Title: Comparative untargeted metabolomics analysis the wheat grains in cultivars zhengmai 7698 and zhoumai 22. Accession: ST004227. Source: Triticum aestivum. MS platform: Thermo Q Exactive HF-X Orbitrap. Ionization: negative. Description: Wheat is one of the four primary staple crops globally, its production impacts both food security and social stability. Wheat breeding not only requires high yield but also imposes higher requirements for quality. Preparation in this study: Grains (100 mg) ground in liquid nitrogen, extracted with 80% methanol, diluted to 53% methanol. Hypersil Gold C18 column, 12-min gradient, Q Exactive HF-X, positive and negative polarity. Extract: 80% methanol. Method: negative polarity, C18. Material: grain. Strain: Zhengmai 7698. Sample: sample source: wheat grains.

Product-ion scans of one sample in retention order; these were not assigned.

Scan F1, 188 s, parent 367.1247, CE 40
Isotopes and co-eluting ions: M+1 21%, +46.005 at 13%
217.877 (1000),
367.127 (282),
300.977 (177),
211.086 (135),
161.055 (130),
84.906 (119)

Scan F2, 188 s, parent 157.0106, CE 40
89.023 (1000),
114.030 (100),
157.013 (92),
97.004 (86),
127.004 (49),
96.960 (44),
128.900 (40),
115.003 (29),
96.969 (28),
85.029 (26),
113.024 (23),
111.009 (23),
88.988 (21)

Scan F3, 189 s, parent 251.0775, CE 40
183.029 (1000),
194.927 (469),
131.002 (399)

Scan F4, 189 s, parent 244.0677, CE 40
216.076 (1000),
244.069 (799),
217.264 (499),
124.015 (344)

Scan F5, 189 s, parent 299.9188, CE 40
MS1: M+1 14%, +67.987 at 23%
217.265 (1000),
187.943 (270),
231.933 (176),
56.027 (128),
50.059 (116)

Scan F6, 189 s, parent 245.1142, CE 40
245.117 (1000),
129.104 (574),
178.176 (478),
152.997 (478),
78.958 (469),
185.225 (454)

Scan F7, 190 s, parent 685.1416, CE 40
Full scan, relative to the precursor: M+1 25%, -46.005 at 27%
217.613 (1000),
301.000 (322),
308.705 (200),
80.727 (163),
65.124 (158),
62.373 (139)

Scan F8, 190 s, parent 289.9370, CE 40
216.193 (1000),
261.894 (853),
216.247 (561),
156.939 (486)

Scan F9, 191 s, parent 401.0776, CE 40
217.757 (1000),
135.032 (398),
300.994 (302),
62.370 (260),
282.429 (176),
93.286 (167),
82.163 (152),
59.826 (147),
57.697 (145),
113.706 (140)

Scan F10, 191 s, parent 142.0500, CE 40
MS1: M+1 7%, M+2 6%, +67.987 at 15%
62.435 (1000),
62.504 (613),
117.687 (574),
51.075 (496),
62.661 (489),
58.157 (465)

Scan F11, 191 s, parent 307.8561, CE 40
218.225 (1000),
218.198 (530),
87.008 (469),
300.989 (402),
278.187 (254),
69.925 (250)

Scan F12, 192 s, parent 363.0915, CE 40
295.105 (1000),
300.978 (723),
284.170 (642),
363.096 (617),
109.029 (591),
89.024 (555),
99.925 (539),
145.956 (488),
111.950 (435)

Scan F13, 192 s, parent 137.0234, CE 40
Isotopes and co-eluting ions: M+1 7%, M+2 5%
90.117 (1000),
133.157 (896),
98.875 (885),
110.993 (838)

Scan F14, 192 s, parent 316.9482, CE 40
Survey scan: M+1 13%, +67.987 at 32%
112.985 (1000),
219.637 (750),
300.992 (248),
136.911 (163),
87.501 (155),
79.124 (144),
62.523 (137),
51.651 (129)

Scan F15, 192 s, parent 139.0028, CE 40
112.289 (1000),
62.374 (969),
57.390 (912),
111.758 (855),
106.778 (812)

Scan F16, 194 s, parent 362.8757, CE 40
295.107 (1000),
300.977 (631),
301.013 (304),
100.857 (279),
214.780 (263)

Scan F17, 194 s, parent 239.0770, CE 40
102.957 (1000),
210.898 (975),
183.914 (494),
176.162 (327)

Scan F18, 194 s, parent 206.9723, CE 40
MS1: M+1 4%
162.982 (1000),
118.992 (622),
206.972 (514),
161.045 (144),
75.002 (126),
92.995 (37),
192.044 (36),
139.002 (35),
73.029 (31),
177.020 (30),
162.959 (28),
163.026 (25)

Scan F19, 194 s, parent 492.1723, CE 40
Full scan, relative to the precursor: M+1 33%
219.257 (1000),
150.057 (580),
301.003 (227),
474.168 (225),
388.060 (172)

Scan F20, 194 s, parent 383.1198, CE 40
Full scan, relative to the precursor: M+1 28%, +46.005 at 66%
221.119 (1000),
300.996 (559),
247.784 (391),
343.175 (352),
147.009 (343),
59.013 (317),
76.953 (279)

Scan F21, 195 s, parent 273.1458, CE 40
227.068 (1000),
228.896 (246),
55.056 (215),
184.212 (207)

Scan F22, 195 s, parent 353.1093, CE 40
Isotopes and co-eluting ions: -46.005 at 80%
215.127 (1000),
264.766 (495),
61.976 (477),
84.016 (442),
60.937 (424),
54.020 (411)

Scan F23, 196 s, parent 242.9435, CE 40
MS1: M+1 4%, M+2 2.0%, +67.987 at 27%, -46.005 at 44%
174.955 (1000),
146.960 (748),
118.965 (155),
122.870 (32),
87.008 (31),
179.823 (31)

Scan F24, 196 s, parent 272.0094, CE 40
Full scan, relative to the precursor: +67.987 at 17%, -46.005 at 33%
226.003 (1000),
216.819 (942),
216.793 (803),
100.040 (332),
203.125 (266)

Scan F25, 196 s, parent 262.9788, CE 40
151.002 (1000),
216.812 (679),
111.008 (500),
57.020 (459)

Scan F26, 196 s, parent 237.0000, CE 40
120.996 (1000),
152.997 (864),
115.004 (782),
111.092 (587),
197.227 (480),
90.116 (478)

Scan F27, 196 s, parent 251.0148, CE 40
219.251 (1000),
183.029 (644),
219.277 (514),
159.902 (290),
158.822 (252),
122.033 (236),
109.106 (227)

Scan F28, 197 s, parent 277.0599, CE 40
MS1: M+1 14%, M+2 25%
219.529 (1000),
239.940 (224),
123.278 (223),
121.814 (222),
65.913 (198),
157.417 (194),
52.963 (184)

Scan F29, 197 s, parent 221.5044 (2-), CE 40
216.452 (1000),
192.928 (952),
174.920 (552),
300.992 (294),
206.023 (228),
62.382 (199),
92.995 (181),
191.000 (175),
158.924 (157),
177.913 (157),
112.738 (155),
85.029 (151),
72.300 (137),
71.013 (136),
92.714 (117),
54.505 (114),
93.161 (112)

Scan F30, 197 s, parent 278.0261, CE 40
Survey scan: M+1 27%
142.052 (1000),
232.864 (999),
130.123 (840),
95.017 (637)
